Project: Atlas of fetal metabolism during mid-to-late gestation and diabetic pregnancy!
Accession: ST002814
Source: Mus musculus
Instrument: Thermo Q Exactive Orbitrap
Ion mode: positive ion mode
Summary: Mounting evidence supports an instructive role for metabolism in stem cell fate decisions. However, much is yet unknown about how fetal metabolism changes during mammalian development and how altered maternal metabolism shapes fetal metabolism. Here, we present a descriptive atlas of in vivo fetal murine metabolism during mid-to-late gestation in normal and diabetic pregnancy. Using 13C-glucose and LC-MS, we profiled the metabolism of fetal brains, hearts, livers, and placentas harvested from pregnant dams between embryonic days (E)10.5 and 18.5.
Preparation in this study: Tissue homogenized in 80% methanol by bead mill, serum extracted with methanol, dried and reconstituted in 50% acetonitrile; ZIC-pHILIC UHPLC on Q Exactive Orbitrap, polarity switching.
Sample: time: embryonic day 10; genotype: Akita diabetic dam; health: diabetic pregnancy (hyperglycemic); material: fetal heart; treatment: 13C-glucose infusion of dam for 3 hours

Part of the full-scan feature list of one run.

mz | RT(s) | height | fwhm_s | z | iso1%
274.187 | 386 | 3.2e4 | 16 | - | -
261.121 | 386 | 2.7e4 | 23 | - | -
377.141 | 386 | 2.1e4 | 13 | - | -
104.059 | 386 | 1.9e4 | 48 | - | -
238.092 | 390 | 1.8e5 | 35 | - | -
385.129 | 390 | 9.5e4 | 23 | - | -
386.099 | 390 | 7.2e4 | 19 | - | -
202.071 | 390 | 4.1e4 | 19 | - | -
277.089 | 390 | 2.0e4 | 16 | - | -
247.129 | 393 | 1.1e5 | 26 | - | -
266.123 | 393 | 3.5e4 | 32 | - | -
154.050 | 393 | 3.3e4 | 35 | - | -
232.118 | 393 | 2.1e4 | 16 | - | -
596.217 | 393 | 1.7e4 | 13 | - | -
180.045 | 393 | 1.7e4 | 13 | - | -
246.181 | 393 | 1.7e4 | 22 | - | -
210.134 | 393 | 1.4e4 | 13 | - | -
161.056 | 393 | 1.4e4 | 19 | - | -
256.176 | 393 | 1.3e4 | 13 | - | -
183.052 | 393 | 1.2e4 | 19 | - | -
221.019 | 396 | 9.7e4 | 23 | - | -
164.067 | 396 | 4.8e4 | 45 | - | -
197.079 | 396 | 4.5e4 | 16 | - | -
181.008 | 396 | 4.4e4 | 26 | - | -
408.166 | 396 | 4.2e4 | 16 | - | -
341.156 | 396 | 3.8e4 | 26 | - | -
131.082 | 396 | 2.3e4 | 23 | - | -
243.001 | 396 | 2.2e4 | 13 | - | -
415.211 | 396 | 1.7e4 | 20 | - | -
128.046 | 396 | 1.6e4 | 16 | - | -
112.076 | 396 | 1.6e4 | 16 | - | -
118.101 | 396 | 1.4e4 | 19 | - | -
141.051 | 396 | 1.2e4 | 13 | - | -
315.159 | 399 | 1.9e5 | 36 | 1 | 11
269.040 | 399 | 1.4e5 | 22 | - | -
89.035 | 399 | 3.7e4 | 26 | - | -
344.091 | 399 | 3.3e4 | 16 | - | -
350.121 | 399 | 3.3e4 | 16 | - | -
342.202 | 399 | 3.0e4 | 20 | - | -
291.022 | 399 | 3.0e4 | 16 | - | -
480.128 | 399 | 2.9e4 | 16 | - | -
149.129 | 399 | 2.5e4 | 26 | - | -
279.119 | 399 | 2.5e4 | 16 | - | -
169.123 | 399 | 1.2e4 | 22 | - | -
192.123 | 403 | 2.3e5 | 22 | - | -
175.097 | 403 | 1.0e5 | 22 | - | -
235.093 | 403 | 8.3e4 | 19 | - | -
157.086 | 403 | 6.2e4 | 26 | - | -
302.100 | 403 | 5.5e4 | 19 | - | -
210.077 | 403 | 4.9e4 | 22 | - | -
352.102 | 403 | 4.3e4 | 29 | - | -
810.133 | 403 | 3.4e4 | 16 | - | -
100.076 | 403 | 3.1e4 | 26 | - | -
128.057 | 403 | 2.6e4 | 22 | - | -
232.060 | 403 | 2.3e4 | 13 | - | -
292.036 | 403 | 2.3e4 | 13 | - | -
325.035 | 403 | 1.7e4 | 16 | - | -
228.232 | 403 | 1.3e4 | 16 | - | -
286.115 | 406 | 1.6e5 | 26 | 1 | 12
211.089 | 406 | 1.2e5 | 16 | - | -
309.042 | 406 | 9.2e4 | 13 | - | -
204.098 | 406 | 8.0e4 | 22 | - | -
286.150 | 406 | 7.6e4 | 16 | - | -
221.042 | 406 | 7.6e4 | 13 | - | -
262.129 | 406 | 6.6e4 | 22 | - | -
718.021 | 406 | 6.3e4 | 28 | - | -
716.025 | 406 | 5.7e4 | 25 | - | -
400.117 | 406 | 5.5e4 | 35 | - | -
430.126 | 406 | 5.1e4 | 19 | - | -
245.113 | 406 | 4.9e4 | 48 | - | -
757.017 | 406 | 4.7e4 | 13 | - | -
318.939 | 406 | 4.6e4 | 29 | - | -
759.014 | 406 | 4.5e4 | 13 | - | -
183.040 | 406 | 3.6e4 | 32 | - | -
208.078 | 406 | 3.6e4 | 13 | - | -
246.134 | 406 | 3.5e4 | 77 | - | -
259.093 | 406 | 3.2e4 | 19 | - | -
277.014 | 406 | 3.0e4 | 22 | - | -
722.016 | 406 | 2.9e4 | 25 | - | -
714.028 | 406 | 2.8e4 | 25 | - | -
272.134 | 406 | 2.4e4 | 32 | - | -
275.135 | 406 | 2.2e4 | 13 | - | -
349.080 | 406 | 2.1e4 | 16 | - | -
334.140 | 406 | 2.0e4 | 16 | - | -
252.144 | 406 | 1.9e4 | 45 | - | -
150.076 | 406 | 1.8e4 | 29 | - | -
219.123 | 406 | 1.7e4 | 13 | - | -
365.207 | 406 | 1.7e4 | 26 | - | -
158.133 | 406 | 1.5e4 | 13 | - | -
134.118 | 406 | 1.4e4 | 16 | - | -
189.107 | 409 | 2.2e5 | 22 | - | -
216.063 | 409 | 1.8e5 | 22 | - | -
148.097 | 409 | 1.6e5 | 29 | - | -
220.118 | 409 | 1.6e5 | 22 | - | -
258.045 | 409 | 1.5e5 | 16 | - | -
147.065 | 409 | 1.4e5 | 22 | - | -
129.041 | 409 | 1.0e5 | 16 | - | -
203.092 | 409 | 1.0e5 | 22 | - | -
226.109 | 409 | 8.4e4 | 19 | - | -
390.133 | 409 | 7.5e4 | 19 | - | -
303.090 | 409 | 7.3e4 | 16 | - | -
287.060 | 409 | 6.9e4 | 13 | - | -
206.133 | 409 | 6.0e4 | 19 | - | -
212.052 | 409 | 6.0e4 | 45 | - | -
230.114 | 409 | 5.5e4 | 29 | - | -
289.049 | 409 | 5.2e4 | 26 | - | -
212.109 | 409 | 4.4e4 | 48 | - | -
213.016 | 409 | 4.4e4 | 13 | - | -
720.019 | 409 | 4.3e4 | 25 | - | -
124.898 | 409 | 4.2e4 | 19 | - | -
126.896 | 409 | 3.9e4 | 22 | - | -
195.088 | 409 | 3.7e4 | 88 | - | -
230.042 | 409 | 3.4e4 | 16 | - | -
248.113 | 409 | 3.4e4 | 26 | - | -
384.150 | 409 | 3.2e4 | 22 | - | -
139.076 | 409 | 3.1e4 | 16 | - | -
244.118 | 409 | 3.0e4 | 48 | - | -
212.140 | 409 | 2.9e4 | 51 | - | -
168.069 | 409 | 2.8e4 | 41 | - | -
198.011 | 409 | 2.7e4 | 16 | - | -
209.987 | 409 | 2.6e4 | 26 | - | -
242.123 | 409 | 2.5e4 | 13 | - | -
307.059 | 409 | 2.4e4 | 16 | - | -
203.123 | 409 | 2.3e4 | 13 | - | -
176.128 | 409 | 2.3e4 | 16 | - | -
234.109 | 409 | 2.2e4 | 19 | - | -
179.154 | 409 | 2.1e4 | 19 | - | -
182.048 | 409 | 2.0e4 | 26 | - | -
214.071 | 409 | 2.0e4 | 19 | - | -
177.087 | 409 | 1.8e4 | 19 | - | -
173.021 | 409 | 1.7e4 | 16 | - | -
187.108 | 409 | 1.5e4 | 22 | - | -
313.983 | 412 | 2.2e5 | 22 | 1 | 16
201.016 | 412 | 1.5e5 | 16 | - | -
322.107 | 412 | 1.5e5 | 19 | - | -
129.055 | 412 | 1.1e5 | 22 | - | -
186.097 | 412 | 7.6e4 | 19 | - | -
356.091 | 412 | 7.2e4 | 19 | - | -
312.987 | 412 | 6.1e4 | 16 | - | -
332.075 | 412 | 5.6e4 | 22 | - | -
139.123 | 412 | 5.1e4 | 29 | - | -
349.118 | 412 | 5.1e4 | 26 | - | -
380.097 | 412 | 5.0e4 | 19 | - | -
212.074 | 412 | 4.1e4 | 35 | - | -
360.140 | 412 | 3.7e4 | 29 | - | -
194.010 | 412 | 3.6e4 | 22 | - | -
269.976 | 412 | 3.3e4 | 13 | - | -
212.069 | 412 | 3.2e4 | 19 | - | -
232.122 | 412 | 2.7e4 | 13 | - | -
391.961 | 412 | 2.7e4 | 32 | - | -
163.072 | 412 | 2.7e4 | 22 | - | -
183.114 | 412 | 2.4e4 | 13 | - | -
190.082 | 412 | 2.4e4 | 16 | - | -
295.973 | 412 | 2.3e4 | 13 | - | -
225.113 | 412 | 2.2e4 | 13 | - | -
286.140 | 412 | 2.0e4 | 26 | - | -
227.103 | 412 | 1.9e4 | 42 | - | -
190.050 | 412 | 1.3e4 | 26 | - | -
338.050 | 415 | 2.0e5 | 16 | - | -
167.154 | 415 | 1.1e5 | 19 | - | -
336.053 | 415 | 1.0e5 | 19 | - | -
446.054 | 415 | 8.4e4 | 16 | - | -
177.044 | 415 | 7.9e4 | 19 | - | -
179.041 | 415 | 7.9e4 | 19 | - | -
79.007 | 415 | 7.8e4 | 16 | - | -
79.451 | 415 | 7.4e4 | 16 | - | -
157.050 | 415 | 6.7e4 | 19 | - | -
285.047 | 415 | 6.6e4 | 16 | - | -
236.006 | 415 | 6.3e4 | 16 | - | -
552.060 | 415 | 6.1e4 | 16 | - | -
497.059 | 415 | 6.1e4 | 16 | - | -
501.054 | 415 | 5.9e4 | 16 | - | -
448.051 | 415 | 5.4e4 | 19 | - | -
874.074 | 415 | 5.4e4 | 16 | 1 | 68
212.118 | 415 | 5.0e4 | 41 | - | -
210.061 | 415 | 4.9e4 | 13 | - | -
554.058 | 415 | 4.9e4 | 16 | - | -
574.095 | 415 | 4.7e4 | 19 | - | -
873.076 | 415 | 4.6e4 | 16 | - | -
183.044 | 415 | 4.3e4 | 22 | - | -
257.150 | 415 | 4.2e4 | 41 | - | -
79.673 | 415 | 3.9e4 | 13 | - | -
78.785 | 415 | 3.4e4 | 13 | - | -
196.007 | 415 | 3.2e4 | 19 | - | -
872.079 | 415 | 3.2e4 | 16 | - | -
196.081 | 415 | 2.7e4 | 35 | - | -
392.112 | 415 | 2.4e4 | 13 | - | -
211.985 | 415 | 2.3e4 | 13 | - | -
188.103 | 415 | 2.3e4 | 25 | - | -
171.138 | 415 | 2.0e4 | 26 | - | -
213.160 | 415 | 1.8e4 | 41 | - | -
120.052 | 419 | 2.3e5 | 10 | - | -
310.113 | 419 | 2.0e5 | 16 | - | -
707.076 | 419 | 1.9e5 | 16 | - | -
212.063 | 419 | 1.7e5 | 28 | - | -
212.106 | 419 | 1.6e5 | 86 | - | -
340.047 | 419 | 1.5e5 | 16 | - | -
274.092 | 419 | 1.5e5 | 13 | - | -
721.055 | 419 | 1.2e5 | 16 | - | -
102.128 | 419 | 1.2e5 | 19 | - | -
178.071 | 419 | 1.0e5 | 19 | - | -
292.103 | 419 | 1.0e5 | 19 | - | -
184.064 | 419 | 9.4e4 | 16 | - | -
282.118 | 419 | 8.8e4 | 25 | - | -
499.057 | 419 | 7.7e4 | 16 | - | -
175.060 | 419 | 7.6e4 | 19 | - | -
444.057 | 419 | 7.3e4 | 16 | - | -
553.059 | 419 | 6.8e4 | 19 | - | -
342.044 | 419 | 6.4e4 | 22 | - | -
231.118 | 419 | 5.9e4 | 28 | - | -
111.045 | 419 | 5.5e4 | 22 | - | -
394.128 | 419 | 4.4e4 | 22 | - | -
551.062 | 419 | 4.2e4 | 16 | - | -
223.092 | 419 | 4.2e4 | 19 | - | -
607.058 | 419 | 4.0e4 | 13 | - | -
283.050 | 419 | 3.8e4 | 13 | - | -
442.059 | 419 | 3.4e4 | 16 | - | -
871.079 | 419 | 3.4e4 | 13 | - | -
660.063 | 419 | 3.2e4 | 13 | - | -
156.984 | 419 | 3.2e4 | 28 | - | -
658.066 | 419 | 3.2e4 | 16 | - | -
212.123 | 419 | 3.1e4 | 41 | - | -
193.071 | 419 | 2.6e4 | 16 | - | -
606.062 | 419 | 2.2e4 | 13 | - | -
215.066 | 419 | 2.2e4 | 19 | - | -
191.111 | 419 | 2.1e4 | 35 | - | -
191.103 | 422 | 2.8e5 | 19 | - | -
145.050 | 422 | 2.8e5 | 13 | - | -
223.081 | 422 | 2.4e5 | 16 | - | -
163.060 | 422 | 2.1e5 | 22 | - | -
181.090 | 422 | 1.8e5 | 16 | - | -
308.091 | 422 | 1.5e5 | 22 | - | -
218.045 | 422 | 1.5e5 | 16 | - | -
135.067 | 422 | 1.5e5 | 22 | - | -
203.114 | 422 | 1.5e5 | 10 | - | -
301.074 | 422 | 1.4e5 | 16 | - | -
186.107 | 422 | 1.4e5 | 13 | - | -
252.108 | 422 | 1.3e5 | 19 | - | -
213.095 | 422 | 1.3e5 | 48 | - | -
224.094 | 422 | 1.2e5 | 10 | - | -
121.063 | 422 | 9.5e4 | 13 | - | -
256.166 | 422 | 9.4e4 | 71 | - | -
182.094 | 422 | 9.4e4 | 13 | - | -
162.076 | 422 | 8.7e4 | 32 | - | -
302.145 | 422 | 8.1e4 | 13 | - | -
220.064 | 422 | 8.0e4 | 19 | - | -
181.034 | 422 | 7.5e4 | 22 | - | -
404.103 | 422 | 6.8e4 | 16 | - | -
85.029 | 422 | 6.7e4 | 16 | - | -
669.180 | 422 | 6.5e4 | 28 | 1 | 51
360.150 | 422 | 6.3e4 | 9 | - | -
234.097 | 422 | 5.8e4 | 19 | - | -
240.142 | 422 | 5.3e4 | 61 | - | -
278.019 | 422 | 4.9e4 | 26 | - | -
127.039 | 422 | 4.8e4 | 13 | - | -
401.215 | 422 | 4.6e4 | 25 | - | -
156.052 | 422 | 4.6e4 | 22 | - | -
187.060 | 422 | 4.3e4 | 16 | - | -
218.102 | 422 | 4.2e4 | 28 | - | -
240.108 | 422 | 3.9e4 | 16 | - | -
206.103 | 422 | 3.6e4 | 32 | - | -
223.097 | 422 | 3.3e4 | 13 | - | -
97.029 | 422 | 3.2e4 | 13 | - | -
168.961 | 422 | 3.1e4 | 25 | - | -
193.134 | 422 | 2.8e4 | 48 | - | -
172.097 | 422 | 2.6e4 | 57 | - | -
208.118 | 422 | 2.6e4 | 35 | - | -
174.076 | 422 | 2.5e4 | 26 | - | -
333.086 | 422 | 2.4e4 | 19 | - | -
159.077 | 422 | 2.3e4 | 35 | - | -
401.248 | 422 | 2.2e4 | 54 | - | -
258.062 | 425 | 2.7e5 | 16 | - | -
258.155 | 425 | 2.7e5 | 19 | - | -
331.153 | 425 | 2.5e5 | 16 | - | -
120.079 | 425 | 1.9e5 | 13 | - | -
229.118 | 425 | 1.9e5 | 64 | - | -
120.050 | 425 | 1.9e5 | 16 | - | -
383.116 | 425 | 1.8e5 | 16 | 1 | 36
307.026 | 425 | 1.8e5 | 19 | - | -
193.095 | 425 | 1.8e5 | 19 | - | -
206.063 | 425 | 1.6e5 | 16 | - | -
219.134 | 425 | 1.4e5 | 19 | - | -
231.098 | 425 | 1.3e5 | 50 | - | -
174.088 | 425 | 1.3e5 | 25 | - | -
330.139 | 425 | 1.2e5 | 29 | - | -
212.013 | 425 | 1.1e5 | 32 | - | -
247.140 | 425 | 9.6e4 | 22 | - | -
141.030 | 425 | 9.3e4 | 16 | - | -
176.092 | 425 | 8.9e4 | 26 | - | -
161.092 | 425 | 8.2e4 | 19 | - | -
346.106 | 425 | 7.3e4 | 29 | - | -
212.136 | 425 | 7.2e4 | 35 | - | -
212.174 | 425 | 5.9e4 | 13 | - | -
193.082 | 425 | 5.6e4 | 19 | - | -
216.087 | 425 | 5.5e4 | 38 | - | -
279.047 | 425 | 5.1e4 | 13 | - | -
375.199 | 425 | 4.5e4 | 19 | - | -
323.001 | 425 | 4.4e4 | 13 | - | -
306.030 | 425 | 4.2e4 | 16 | - | -
225.047 | 425 | 4.2e4 | 13 | - | -
165.139 | 425 | 4.0e4 | 22 | - | -
120.057 | 425 | 3.5e4 | 19 | - | -
245.150 | 425 | 3.3e4 | 13 | - | -
253.080 | 425 | 2.5e4 | 16 | - | -
244.079 | 428 | 2.7e5 | 19 | - | -
361.087 | 428 | 2.6e5 | 19 | - | -
250.051 | 428 | 2.2e5 | 16 | - | -
270.118 | 428 | 2.0e5 | 22 | 1 | 17
332.091 | 428 | 1.9e5 | 31 | - | -
258.092 | 428 | 1.3e5 | 19 | - | -
315.158 | 428 | 1.3e5 | 19 | - | -
258.216 | 428 | 1.0e5 | 16 | - | -
258.165 | 428 | 1.0e5 | 22 | - | -
297.290 | 428 | 7.5e4 | 16 | - | -
378.081 | 428 | 7.2e4 | 19 | - | -
312.116 | 428 | 7.0e4 | 19 | - | -
86.061 | 428 | 6.9e4 | 35 | - | -
502.316 | 428 | 6.9e4 | 19 | - | -
445.164 | 428 | 5.8e4 | 19 | - | -
296.258 | 428 | 5.8e4 | 16 | - | -
404.207 | 428 | 5.6e4 | 19 | - | -
299.306 | 428 | 5.3e4 | 16 | - | -
198.124 | 428 | 4.6e4 | 31 | - | -
385.004 | 428 | 4.2e4 | 16 | - | -
256.264 | 428 | 4.2e4 | 34 | - | -
298.274 | 428 | 4.0e4 | 16 | - | -
86.096 | 428 | 3.5e4 | 19 | - | -
194.102 | 428 | 3.5e4 | 16 | - | -
182.045 | 428 | 3.5e4 | 44 | - | -
338.182 | 428 | 3.2e4 | 16 | - | -
228.196 | 428 | 2.5e4 | 56 | - | -
259.108 | 431 | 2.1e5 | 22 | - | -
446.159 | 431 | 1.8e5 | 25 | 1 | 24
296.066 | 431 | 1.6e5 | 13 | - | -
335.095 | 431 | 8.3e4 | 16 | - | -
469.198 | 431 | 6.8e4 | 19 | - | -
178.059 | 431 | 5.7e4 | 13 | - | -
391.101 | 431 | 5.1e4 | 13 | - | -
383.087 | 431 | 5.1e4 | 22 | - | -
98.984 | 431 | 4.6e4 | 22 | - | -
283.110 | 431 | 4.6e4 | 19 | - | -
71.073 | 431 | 2.7e4 | 19 | - | -
343.153 | 434 | 2.1e5 | 19 | 1 | 12
284.106 | 434 | 2.1e5 | 22 | - | -
258.128 | 434 | 1.5e5 | 16 | - | -
124.999 | 434 | 1.3e5 | 22 | - | -
104.108 | 434 | 7.0e4 | 22 | - | -
133.061 | 434 | 5.2e4 | 29 | - | -
90.047 | 434 | 4.1e4 | 19 | - | -
262.103 | 434 | 3.2e4 | 13 | - | -
233.113 | 434 | 2.7e4 | 32 | - | -
452.179 | 434 | 2.4e4 | 16 | - | -
273.129 | 434 | 2.3e4 | 16 | - | -
132.056 | 438 | 2.4e5 | 13 | - | -
132.084 | 438 | 2.4e5 | 22 | - | -
130.050 | 438 | 2.3e5 | 13 | - | -
132.094 | 438 | 2.3e5 | 28 | - | -
90.078 | 438 | 1.5e5 | 19 | - | -
245.080 | 438 | 1.3e5 | 16 | - | -
258.052 | 438 | 1.2e5 | 25 | - | -
301.143 | 438 | 1.0e5 | 32 | - | -
263.146 | 438 | 9.6e4 | 16 | - | -
309.129 | 438 | 8.8e4 | 28 | - | -
273.018 | 438 | 8.0e4 | 13 | - | -
405.210 | 438 | 7.0e4 | 25 | - | -
328.187 | 438 | 7.0e4 | 22 | - | -
196.061 | 438 | 7.0e4 | 28 | - | -
156.128 | 438 | 6.8e4 | 25 | - | -
389.179 | 438 | 6.6e4 | 13 | - | -
90.043 | 438 | 6.4e4 | 22 | - | -
131.082 | 438 | 5.7e4 | 22 | - | -
284.080 | 438 | 4.7e4 | 22 | - | -
87.079 | 438 | 4.1e4 | 19 | - | -
90.045 | 438 | 3.6e4 | 22 | - | -
163.978 | 438 | 3.5e4 | 47 | - | -
114.055 | 438 | 3.4e4 | 38 | - | -
371.327 | 438 | 2.7e4 | 16 | - | -
773.078 | 441 | 2.3e5 | 34 | 1 | 21
523.049 | 441 | 2.1e5 | 12 | - | -
398.033 | 441 | 1.8e5 | 13 | - | -
343.165 | 441 | 1.0e5 | 25 | - | -
91.053 | 441 | 7.0e4 | 25 | - | -
320.091 | 441 | 4.3e4 | 13 | - | -
72.056 | 441 | 3.9e4 | 19 | - | -
705.224 | 441 | 3.5e4 | 13 | - | -
406.129 | 441 | 3.4e4 | 28 | - | -
472.265 | 441 | 3.4e4 | 13 | - | -
329.005 | 441 | 2.6e4 | 79 | - | -
715.129 | 444 | 2.5e5 | 15 | 1 | 28
218.080 | 444 | 1.9e5 | 22 | - | -
132.087 | 444 | 1.9e5 | 22 | - | -
90.033 | 444 | 1.5e5 | 25 | - | -
114.067 | 444 | 1.3e5 | 25 | - | -
90.046 | 444 | 1.0e5 | 15 | - | -
90.059 | 444 | 9.9e4 | 16 | - | -
840.143 | 444 | 8.5e4 | 12 | - | -
84.045 | 444 | 6.4e4 | 9 | - | -
126.036 | 444 | 6.2e4 | 9 | - | -
442.052 | 444 | 5.2e4 | 22 | - | -
648.062 | 444 | 5.1e4 | 28 | - | -
